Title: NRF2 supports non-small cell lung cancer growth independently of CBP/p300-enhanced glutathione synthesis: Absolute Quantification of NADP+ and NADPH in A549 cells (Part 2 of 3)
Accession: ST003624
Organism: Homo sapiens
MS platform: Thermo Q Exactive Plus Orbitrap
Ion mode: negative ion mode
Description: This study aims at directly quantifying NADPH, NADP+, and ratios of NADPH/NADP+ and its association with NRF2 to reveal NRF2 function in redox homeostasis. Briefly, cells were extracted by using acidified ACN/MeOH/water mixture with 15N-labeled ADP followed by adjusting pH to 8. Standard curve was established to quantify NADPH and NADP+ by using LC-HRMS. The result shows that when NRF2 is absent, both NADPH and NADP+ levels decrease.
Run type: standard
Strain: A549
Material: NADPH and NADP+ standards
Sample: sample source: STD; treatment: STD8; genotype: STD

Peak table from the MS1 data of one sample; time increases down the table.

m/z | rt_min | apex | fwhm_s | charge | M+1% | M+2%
217.092 | 2.21 | 3.2e4 | 14 | - | - | -
87.045 | 2.21 | 3.2e4 | 14 | - | - | -
199.007 | 2.21 | 3.1e4 | 17 | - | - | -
141.012 | 2.22 | 3.6e5 | 14 | - | - | -
283.029 | 2.22 | 2.1e5 | 45 | - | - | -
220.011 | 2.22 | 9.7e4 | 41 | - | - | -
202.978 | 2.22 | 9.3e4 | 4 | - | - | -
468.286 | 2.22 | 5.5e4 | 4 | - | - | -
802.951 | 2.22 | 4.0e4 | 8 | - | - | -
796.936 | 2.22 | 3.7e4 | 5 | - | - | -
556.942 | 2.22 | 3.4e4 | 2 | - | - | -
242.979 | 2.22 | 2.9e4 | 8 | - | - | -
209.154 | 2.22 | 2.8e4 | 5 | - | - | -
383.014 | 2.22 | 2.8e4 | 16 | - | - | -
382.982 | 2.22 | 2.6e4 | 11 | - | - | -
656.945 | 2.22 | 2.5e4 | 2 | - | - | -
186.114 | 2.23 | 3.0e4 | 4 | - | - | -
416.980 | 2.23 | 2.8e4 | 4 | - | - | -
138.934 | 2.23 | 4.1e4 | 5 | - | - | -
210.008 | 2.23 | 3.5e4 | 5 | - | - | -
236.105 | 2.23 | 2.9e4 | 4 | - | - | -
113.025 | 2.23 | 2.6e4 | 3 | - | - | -
135.971 | 2.24 | 6.7e5 | 3 | - | - | -
203.023 | 2.24 | 4.2e5 | 43 | - | - | -
360.017 | 2.24 | 7.7e4 | 25 | - | - | -
600.952 | 2.24 | 3.8e4 | 4 | - | - | -
194.989 | 2.24 | 2.9e4 | 13 | - | - | -
172.082 | 2.24 | 2.2e5 | 7 | - | - | -
157.054 | 2.24 | 5.5e4 | 5 | - | - | -
574.969 | 2.24 | 3.7e4 | 8 | - | - | -
141.012 | 2.25 | 3.6e5 | 7 | - | - | -
236.992 | 2.25 | 1.9e5 | 48 | - | - | -
202.978 | 2.25 | 8.1e4 | 10 | - | - | -
217.030 | 2.25 | 6.9e4 | 4 | - | - | -
174.985 | 2.25 | 5.2e4 | 2 | - | - | -
539.323 | 2.25 | 3.9e4 | 11 | - | - | -
622.005 | 2.25 | 3.7e4 | 11 | - | - | -
261.186 | 2.25 | 3.1e4 | 35 | - | - | -
172.071 | 2.25 | 3.0e4 | 7 | - | - | -
171.076 | 2.25 | 2.8e4 | 9 | - | - | -
173.962 | 2.25 | 2.6e4 | 19 | - | - | -
65.015 | 2.25 | 1.2e6 | 5 | - | - | -
168.016 | 2.25 | 2.6e4 | 7 | - | - | -
554.371 | 2.26 | 4.3e4 | 6 | - | - | -
217.038 | 2.26 | 4.1e4 | 7 | - | - | -
85.030 | 2.26 | 4.0e4 | 18 | - | - | -
603.962 | 2.26 | 3.6e4 | 2 | - | - | -
154.037 | 2.26 | 3.5e4 | 12 | - | - | -
149.011 | 2.26 | 3.0e4 | 18 | - | - | -
155.947 | 2.27 | 1.1e6 | 5 | - | - | -
158.046 | 2.27 | 8.5e4 | 73 | - | - | -
60.020 | 2.27 | 7.0e4 | 4 | - | - | -
361.012 | 2.27 | 5.6e4 | 11 | - | - | -
216.972 | 2.27 | 5.0e4 | 7 | - | - | -
385.002 | 2.27 | 3.4e4 | 16 | - | - | -
159.015 | 2.27 | 3.2e4 | 2 | - | - | -
144.025 | 2.27 | 2.8e4 | 16 | - | - | -
174.985 | 2.27 | 4.9e4 | 11 | - | - | -
74.025 | 2.27 | 2.7e4 | 10 | - | - | -
71.042 | 2.27 | 2.6e4 | 2 | - | - | -
73.030 | 2.28 | 4.7e5 | 5 | - | - | -
157.053 | 2.28 | 3.7e4 | 6 | - | - | -
122.023 | 2.28 | 3.4e4 | 2 | - | - | -
556.944 | 2.28 | 3.0e4 | 5 | - | - | -
237.993 | 2.28 | 2.9e4 | 16 | - | - | -
135.971 | 2.28 | 6.6e5 | 4 | - | - | -
365.032 | 2.28 | 4.1e4 | 21 | - | - | -
101.061 | 2.28 | 2.9e4 | 30 | - | - | -
615.943 | 2.28 | 2.9e4 | 3 | - | - | -
127.006 | 2.28 | 2.8e4 | 4 | - | - | -
318.966 | 2.28 | 2.8e4 | 5 | - | - | -
157.951 | 2.28 | 2.6e4 | 3 | - | - | -
129.031 | 2.29 | 2.7e4 | 25 | - | - | -
390.254 | 2.29 | 2.6e4 | 7 | - | - | -
194.982 | 2.29 | 4.4e4 | 8 | - | - | -
61.021 | 2.30 | 8.7e4 | 14 | - | - | -
155.952 | 2.31 | 2.9e4 | 8 | - | - | -
523.021 | 2.31 | 4.0e4 | 8 | - | - | -
217.050 | 2.31 | 3.4e4 | 16 | - | - | -
242.166 | 2.31 | 2.9e4 | 19 | - | - | -
134.961 | 2.31 | 2.8e4 | 4 | - | - | -
175.047 | 2.31 | 2.6e4 | 10 | - | - | -
114.056 | 2.32 | 2.8e4 | 2 | - | - | -
383.014 | 2.32 | 3.3e4 | 5 | - | - | -
714.934 | 2.32 | 3.1e4 | 5 | - | - | -
62.986 | 2.32 | 2.6e4 | 6 | - | - | -
94.981 | 2.33 | 9.5e5 | 2 | - | - | -
141.012 | 2.33 | 3.1e5 | 8 | - | - | -
213.150 | 2.33 | 3.1e4 | 14 | - | - | -
239.060 | 2.33 | 3.1e4 | 6 | - | - | -
65.015 | 2.33 | 1.1e6 | 3 | - | - | -
662.908 | 2.33 | 2.7e4 | 9 | - | - | -
236.166 | 2.33 | 2.7e4 | 1 | - | - | -
155.947 | 2.34 | 1.2e6 | 4 | - | - | -
172.081 | 2.34 | 2.1e5 | 7 | - | - | -
159.015 | 2.34 | 3.1e4 | 12 | - | - | -
157.994 | 2.34 | 2.6e4 | 26 | - | - | -
99.007 | 2.34 | 3.0e5 | 40 | - | - | -
236.105 | 2.34 | 3.4e4 | 21 | - | - | -
574.969 | 2.34 | 3.2e4 | 13 | - | - | -
135.971 | 2.35 | 6.4e5 | 2 | - | - | -
464.016 | 2.35 | 6.0e4 | 24 | - | - | -
802.951 | 2.35 | 3.0e4 | 8 | - | - | -
375.017 | 2.35 | 2.8e4 | 3 | - | - | -
703.005 | 2.35 | 2.8e4 | 8 | - | - | -
98.025 | 2.35 | 2.5e4 | 8 | - | - | -
190.949 | 2.35 | 3.0e4 | 5 | - | - | -
172.082 | 2.36 | 1.9e5 | 14 | - | - | -
157.054 | 2.36 | 4.4e4 | 7 | - | - | -
143.021 | 2.37 | 4.0e5 | 78 | - | - | -
215.995 | 2.37 | 2.7e4 | 13 | - | - | -
94.981 | 2.38 | 9.8e5 | 1 | - | - | -
238.990 | 2.38 | 3.2e4 | 4 | - | - | -
97.976 | 2.38 | 3.1e4 | 34 | - | - | -
216.142 | 2.38 | 2.6e4 | 4 | - | - | -
73.030 | 2.38 | 5.1e5 | 10 | - | - | -
76.970 | 2.38 | 3.6e5 | 3 | - | - | -
212.120 | 2.38 | 3.0e4 | 10 | - | - | -
480.957 | 2.38 | 2.8e4 | 6 | - | - | -
217.036 | 2.39 | 5.9e4 | 4 | - | - | -
216.973 | 2.39 | 4.4e4 | 7 | - | - | -
141.035 | 2.39 | 4.2e4 | 3 | - | - | -
665.916 | 2.39 | 2.6e4 | 3 | - | - | -
154.941 | 2.39 | 9.2e4 | 14 | - | - | -
141.027 | 2.39 | 5.2e4 | 10 | - | - | -
202.980 | 2.39 | 4.3e4 | 2 | - | - | -
525.344 | 2.39 | 4.2e4 | 25 | - | - | -
216.967 | 2.39 | 3.6e4 | 10 | - | - | -
132.996 | 2.39 | 2.6e4 | 45 | - | - | -
311.902 | 2.39 | 2.6e4 | 5 | - | - | -
94.981 | 2.40 | 9.8e5 | 2 | - | - | -
141.012 | 2.40 | 3.3e5 | 5 | - | - | -
172.081 | 2.40 | 1.9e5 | 11 | - | - | -
288.909 | 2.40 | 5.8e4 | 10 | - | - | -
126.997 | 2.40 | 3.9e4 | 6 | - | - | -
172.103 | 2.40 | 2.8e4 | 5 | - | - | -
248.978 | 2.40 | 3.3e4 | 2 | - | - | -
208.935 | 2.41 | 3.9e5 | 117 | - | - | -
83.025 | 2.41 | 2.9e5 | 124 | - | - | -
172.966 | 2.41 | 5.0e4 | 3 | - | - | -
156.998 | 2.41 | 4.7e4 | 19 | - | - | -
390.254 | 2.41 | 3.2e4 | 8 | - | - | -
565.968 | 2.41 | 3.2e4 | 6 | - | - | -
299.024 | 2.41 | 3.2e4 | 4 | - | - | -
525.308 | 2.41 | 2.6e4 | 9 | - | - | -
96.977 | 2.41 | 4.4e5 | 3 | - | - | -
513.308 | 2.41 | 3.0e4 | 3 | - | - | -
87.045 | 2.41 | 2.8e4 | 4 | - | - | -
227.139 | 2.41 | 2.7e4 | 3 | - | - | -
236.166 | 2.41 | 2.7e4 | 5 | - | - | -
202.126 | 2.41 | 2.6e4 | 9 | - | - | -
486.315 | 2.42 | 2.8e4 | 4 | - | - | -
578.992 | 2.42 | 2.7e4 | 13 | - | - | -
94.981 | 2.42 | 1.0e6 | 1 | - | - | -
527.323 | 2.42 | 4.0e4 | 29 | - | - | -
126.997 | 2.42 | 3.6e4 | 4 | - | - | -
167.035 | 2.42 | 2.6e4 | 3 | - | - | -
155.002 | 2.43 | 2.6e5 | 5 | - | - | -
512.331 | 2.43 | 6.9e4 | 30 | - | - | -
419.281 | 2.43 | 5.7e4 | 50 | - | - | -
471.297 | 2.43 | 2.9e4 | 6 | - | - | -
434.299 | 2.43 | 2.5e4 | 8 | - | - | -
216.982 | 2.43 | 6.7e4 | 5 | - | - | -
299.013 | 2.43 | 5.0e4 | 6 | - | - | -
216.142 | 2.43 | 2.6e4 | 5 | - | - | -
132.982 | 2.44 | 9.0e5 | 13 | - | - | -
141.012 | 2.44 | 3.5e5 | 10 | - | - | -
210.932 | 2.44 | 1.7e5 | 104 | - | - | -
154.941 | 2.44 | 9.6e4 | 6 | - | - | -
172.950 | 2.44 | 5.7e4 | 19 | - | - | -
216.976 | 2.44 | 3.9e4 | 4 | - | - | -
155.947 | 2.45 | 1.3e6 | 5 | - | - | -
94.981 | 2.45 | 1.1e6 | 4 | - | - | -
96.977 | 2.45 | 4.7e5 | 3 | - | - | -
76.970 | 2.45 | 3.9e5 | 2 | - | - | -
65.015 | 2.46 | 7.2e5 | 2 | - | - | -
217.033 | 2.46 | 3.4e4 | 5 | - | - | -
523.021 | 2.46 | 3.0e4 | 7 | - | - | -
157.087 | 2.47 | 3.1e4 | 76 | - | - | -
174.985 | 2.47 | 3.4e4 | 3 | - | - | -
182.013 | 2.47 | 2.6e4 | 3 | - | - | -
65.015 | 2.48 | 6.8e5 | 1 | - | - | -
141.013 | 2.48 | 3.0e5 | 2 | - | - | -
155.947 | 2.49 | 1.3e6 | 2 | - | - | -
498.315 | 2.49 | 4.2e4 | 42 | - | - | -
216.970 | 2.49 | 3.3e4 | 2 | - | - | -
176.950 | 2.49 | 3.2e4 | 7 | - | - | -
513.307 | 2.49 | 2.8e4 | 3 | - | - | -
216.989 | 2.49 | 1.7e5 | 41 | - | - | -
306.027 | 2.49 | 2.8e4 | 33 | - | - | -
202.978 | 2.50 | 4.4e4 | 5 | - | - | -
126.997 | 2.50 | 3.4e4 | 4 | - | - | -
62.986 | 2.50 | 2.7e4 | 12 | - | - | -
96.977 | 2.51 | 4.5e5 | 2 | - | - | -
223.029 | 2.51 | 2.7e4 | 2 | - | - | -
241.217 | 2.51 | 2.6e4 | 4 | - | - | -
433.297 | 2.52 | 8.9e4 | 58 | - | - | -
155.033 | 2.52 | 2.7e4 | 5 | - | - | -
172.082 | 2.52 | 1.5e5 | 3 | - | - | -
154.941 | 2.52 | 1.1e5 | 9 | - | - | -
